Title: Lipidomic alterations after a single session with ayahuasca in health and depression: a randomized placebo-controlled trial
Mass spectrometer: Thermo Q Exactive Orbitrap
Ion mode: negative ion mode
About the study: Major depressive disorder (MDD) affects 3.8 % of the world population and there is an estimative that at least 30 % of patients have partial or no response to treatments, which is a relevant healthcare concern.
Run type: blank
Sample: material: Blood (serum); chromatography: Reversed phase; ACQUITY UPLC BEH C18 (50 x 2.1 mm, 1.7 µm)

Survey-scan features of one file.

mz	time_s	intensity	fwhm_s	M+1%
359.0839	812	1.7e5	8	-
226.1451	812	1.7e5	10	-
331.1764	812	1.5e5	16	-
159.0149	812	1.1e5	13	-
201.1023	812	1.1e5	7	-
189.9795	813	3.4e5	7	-
363.0077	813	2.6e5	13	-
503.0253	813	2.6e5	4	-
317.1968	813	2.4e5	16	-
125.8999	813	2.2e5	6	-
113.0609	813	2.0e5	18	-
855.9797	813	1.9e5	10	-
411.1793	813	1.2e5	7	-
259.1189	813	2.0e5	13	-
433.2080	813	1.4e5	13	-
341.1966	813	1.0e5	11	-
141.0109	814	3.1e5	10	-
241.1807	814	2.1e5	9	-
218.0427	814	1.9e5	23	-
419.2286	814	1.8e5	13	-
401.1813	814	1.6e5	6	-
158.1267	814	1.3e5	4	-
501.3067	814	1.1e5	10	-
467.2051	815	1.8e5	14	-
345.1922	815	1.8e5	10	-
457.2809	815	1.6e5	5	-
525.2469	815	1.5e5	7	-
517.3015	815	1.5e5	8	-
819.5940	815	1.4e5	13	-
403.2699	815	1.2e5	7	-
391.1979	815	1.1e5	4	-
387.2394	815	1.1e5	8	-
445.2082	815	1.0e5	7	-
361.1870	815	1.9e5	6	-
487.2547	815	1.6e5	7	-
209.9688	815	1.4e5	12	-
547.3123	816	1.3e5	9	-
201.1006	816	1.2e5	6	-
345.2280	816	1.1e5	7	-
445.2445	817	2.1e5	9	-
